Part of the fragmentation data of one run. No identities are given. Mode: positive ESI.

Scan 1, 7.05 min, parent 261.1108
177.0926 38
261.1114 999

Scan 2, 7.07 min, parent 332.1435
103.9838 119
105.0365 71
149.0605 999
150.0630 143
165.1230 39
207.1291 66
241.1084 41
272.0760 72
313.2709 66

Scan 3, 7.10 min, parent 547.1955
233.0246 44
233.0811 186
233.2477 22
234.0811 36
337.1052 999
337.1963 25
338.1111 268
339.1094 45
389.1027 60
532.1389 34

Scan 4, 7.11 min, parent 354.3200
113.0670 468
125.0910 312
165.1307 421
169.1310 445
189.1703 414
222.0574 484
314.2997 429
331.2956 211
331.8348 343
331.9979 281
332.2880 437
333.3001 554
338.2412 312
338.3407 320
345.7177 86
349.3222 406
352.3254 242
354.3214 999

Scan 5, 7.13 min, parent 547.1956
229.9170 25
233.0798 142
234.0417 27
277.0183 29
311.2312 26
316.9078 23
337.1050 999
338.0982 145
339.0758 37
496.1357 23
512.1572 27

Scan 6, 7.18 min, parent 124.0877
123.0404 141
123.0911 122
124.0361 217
124.0745 999
124.0843 938

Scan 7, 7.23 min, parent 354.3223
98.9843 530
111.0480 654
220.1111 177
261.2113 354
313.1968 530
313.2869 690
331.1507 292
331.2493 265
331.3049 981
332.2230 362
332.3115 760
332.9654 362
335.0369 336
354.3222 999

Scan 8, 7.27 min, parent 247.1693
124.0885 999
148.0941 330
168.2082 65
229.1425 93
245.0525 161

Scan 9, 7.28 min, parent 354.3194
95.0098 71
131.0863 118
222.0445 121
257.2308 109
295.2729 96
297.3104 121
304.0250 34
307.1245 124
313.2825 211
314.2635 130
314.2903 143
319.2513 192
329.2278 62
331.3017 999
332.3179 59
349.3248 161
352.2607 161
354.3205 580

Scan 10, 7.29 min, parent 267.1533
196.0671 999
228.1466 653
241.0728 826

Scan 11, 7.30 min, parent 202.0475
101.9144 180
139.1165 999
159.9706 344

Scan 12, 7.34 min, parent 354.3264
98.9867 189
100.0617 193
116.9925 243
216.9308 120
222.0543 236
230.1372 164
233.0879 185
257.2201 196
277.2262 109
294.2719 84
313.2787 174
314.8494 87
331.2395 138
331.2695 385
331.3017 999
332.2995 385
349.2975 131
354.3226 883

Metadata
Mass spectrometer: maXis
Run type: blank
Method: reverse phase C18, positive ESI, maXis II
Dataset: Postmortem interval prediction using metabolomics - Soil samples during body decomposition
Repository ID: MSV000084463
